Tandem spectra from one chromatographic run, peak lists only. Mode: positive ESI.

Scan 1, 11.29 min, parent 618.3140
315.0571 (37), 333.0685 (89), 335.0679 (33), 393.9734 (15), 477.9899 (31), 521.2241 (100), 522.2297 (25), 523.2250 (38), 540.0070 (82), 558.0200 (30)

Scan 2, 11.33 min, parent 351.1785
82.0646 (4), 86.0971 (8), 123.0431 (4), 125.0000 (24), 184.0740 (100), 185.0776 (4), 264.2683 (63), 265.2705 (9), 293.1351 (7), 349.1825 (23)

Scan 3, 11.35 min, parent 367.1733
121.0648 (82), 123.0422 (100), 181.0841 (66), 209.0742 (44), 221.1138 (41), 237.1100 (93), 309.1325 (67), 365.1584 (56), 365.1979 (77), 367.1706 (60)

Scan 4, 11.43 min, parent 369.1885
123.0410 (100), 163.0733 (32), 181.0817 (38), 183.0616 (47), 223.0941 (75), 237.1106 (96), 255.1249 (43), 283.2646 (41), 311.1850 (51), 311.2944 (32)

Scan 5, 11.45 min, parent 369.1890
181.0848 (50), 183.0657 (55), 195.0996 (44), 209.0790 (90), 237.1104 (100), 255.1193 (57), 295.1509 (48), 367.1732 (47), 367.2073 (69), 369.1905 (65)

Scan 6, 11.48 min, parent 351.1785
124.9991 (25), 181.0810 (7), 184.0738 (100), 235.0920 (7), 256.2638 (6), 264.2705 (66), 265.2726 (14), 293.1358 (10), 349.1829 (44), 351.1778 (18)

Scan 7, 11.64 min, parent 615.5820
181.0833 (1), 193.0823 (1), 195.0974 (1), 211.0928 (1), 237.1083 (1), 239.1247 (1), 265.1426 (1), 613.3143 (1), 613.5214 (1), 615.5810 (100)

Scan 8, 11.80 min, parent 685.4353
123.0426 (3), 163.0751 (2), 184.0736 (10), 195.0999 (2), 237.1088 (2), 253.1422 (2), 683.3651 (2), 683.4274 (2), 683.5894 (4), 685.4361 (100)

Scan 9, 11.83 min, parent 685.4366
184.0744 (1), 685.4365 (100)

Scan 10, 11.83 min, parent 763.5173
101.0715 (100), 102.0758 (5), 164.0085 (5), 184.0745 (5), 582.4349 (5), 621.4849 (14), 622.4912 (7), 625.5244 (8), 719.4613 (4), 725.5592 (3)

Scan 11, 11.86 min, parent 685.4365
685.4365 (100)

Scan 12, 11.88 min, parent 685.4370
685.4368 (100)

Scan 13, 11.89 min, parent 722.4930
495.2678 (12), 542.4925 (7), 551.3303 (12), 552.3328 (5), 607.3915 (11), 608.3961 (5), 663.4537 (7), 666.4845 (7), 685.4368 (100), 686.4415 (27)

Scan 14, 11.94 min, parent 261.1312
105.0704 (6), 148.0809 (5), 162.0975 (7), 164.1064 (5), 189.0929 (12), 220.1747 (7), 259.1129 (8), 261.1304 (100)

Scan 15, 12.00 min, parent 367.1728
123.0424 (100), 137.0545 (61), 179.0694 (99), 237.1078 (90), 307.1194 (50), 307.1545 (55), 309.1644 (47), 365.1624 (79), 365.1877 (69), 367.1764 (67)

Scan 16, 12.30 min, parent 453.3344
179.1050 (8), 181.0858 (9), 187.0361 (100), 188.0407 (13), 205.0504 (9), 209.0813 (10), 267.1180 (8), 451.2284 (8), 451.2724 (10), 453.3351 (10)

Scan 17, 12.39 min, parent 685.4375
123.0438 (9), 181.0858 (7), 184.0725 (30), 195.1004 (7), 237.1104 (9), 295.1133 (6), 295.1515 (8), 683.4352 (12), 683.5834 (6), 685.4351 (100)

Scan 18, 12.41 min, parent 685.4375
123.0417 (9), 181.0836 (7), 183.0653 (8), 184.0731 (17), 195.1044 (6), 237.1123 (7), 353.1560 (7), 367.2129 (7), 683.4315 (8), 685.4366 (100)

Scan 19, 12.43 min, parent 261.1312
115.9631 (5), 119.0875 (7), 151.1175 (6), 164.1038 (10), 179.1057 (7), 189.0883 (6), 261.1309 (100)

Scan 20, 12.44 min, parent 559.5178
101.0717 (3), 123.0412 (3), 163.0692 (2), 181.0801 (3), 193.0857 (3), 197.0793 (3), 365.1949 (2), 557.2939 (2), 557.4973 (2), 559.5194 (100)

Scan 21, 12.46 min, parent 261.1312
123.0408 (6), 149.0596 (6), 161.0950 (7), 164.1057 (5), 189.0912 (7), 210.8824 (6), 245.1558 (6), 259.1265 (7), 261.1306 (100)

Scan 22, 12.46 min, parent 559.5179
139.0742 (2), 181.0843 (4), 195.0990 (3), 197.0785 (3), 209.0764 (2), 251.1281 (2), 255.1217 (3), 557.4393 (4), 557.4900 (3), 559.5177 (100)

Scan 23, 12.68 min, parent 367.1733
123.0413 (100), 181.0845 (38), 193.0823 (41), 195.1004 (31), 237.1094 (90), 295.1586 (33), 307.1506 (40), 309.1309 (34), 365.1654 (37), 367.1715 (75)

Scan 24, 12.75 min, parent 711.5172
181.0828 (6), 184.0731 (9), 221.1145 (5), 237.1099 (9), 353.1602 (5), 421.2479 (5), 528.4791 (7), 643.5275 (100), 644.5355 (55), 645.5295 (12)

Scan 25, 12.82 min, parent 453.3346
123.0428 (13), 181.0836 (7), 187.0362 (100), 188.0401 (8), 197.0760 (7), 209.0786 (14), 223.0933 (7), 451.2006 (6), 451.2261 (9), 453.3340 (12)

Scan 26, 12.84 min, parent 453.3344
123.0406 (13), 187.0363 (100), 188.0428 (16), 193.0813 (10), 195.0987 (9), 209.0781 (11), 221.1151 (8), 237.1107 (8), 451.2271 (10), 453.3307 (18)

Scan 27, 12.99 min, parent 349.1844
86.0996 (4), 125.0000 (7), 184.0731 (32), 256.2612 (4), 264.2702 (25), 265.2703 (3), 289.1336 (4), 291.1564 (3), 347.1698 (11), 349.1830 (100)

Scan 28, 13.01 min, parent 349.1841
125.0003 (4), 179.0684 (2), 181.0884 (2), 184.0728 (32), 264.2680 (24), 291.1190 (2), 293.1360 (3), 347.1699 (3), 347.2203 (2), 349.1839 (100)

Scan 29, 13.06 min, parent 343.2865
86.0964 (6), 125.0006 (23), 168.0692 (3), 184.0735 (100), 185.0778 (5), 209.0794 (3), 264.2690 (55), 265.2710 (18), 340.3964 (4), 341.3988 (4)

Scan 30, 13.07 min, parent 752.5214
146.9817 (94), 184.0739 (100), 385.2739 (18), 386.2774 (20), 547.4723 (36), 569.4548 (77), 570.4574 (23), 693.4449 (50), 694.4483 (26), 752.5184 (84)

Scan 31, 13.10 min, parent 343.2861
82.0647 (4), 86.0972 (10), 96.0821 (3), 98.9841 (4), 124.9998 (16), 184.0735 (100), 185.0760 (4), 256.2656 (3), 264.2686 (61), 265.2706 (12)

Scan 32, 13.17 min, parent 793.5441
86.0966 (10), 146.9823 (23), 184.0732 (48), 542.4919 (76), 543.4944 (30), 666.4835 (100), 667.4874 (46), 725.5558 (100), 726.5590 (45), 727.5649 (10)

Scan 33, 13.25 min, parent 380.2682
86.0973 (11), 162.9478 (9), 184.0735 (100), 185.0799 (9), 192.9580 (10), 236.9942 (10), 237.9923 (13), 256.0045 (30), 264.2708 (16), 343.1960 (9)

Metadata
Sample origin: Homo sapiens
Acquired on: maXis
Preparation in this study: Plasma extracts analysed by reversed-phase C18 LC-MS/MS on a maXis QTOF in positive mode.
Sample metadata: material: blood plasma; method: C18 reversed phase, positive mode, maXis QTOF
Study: ONR - Human-Plasma - QTOF
Accession: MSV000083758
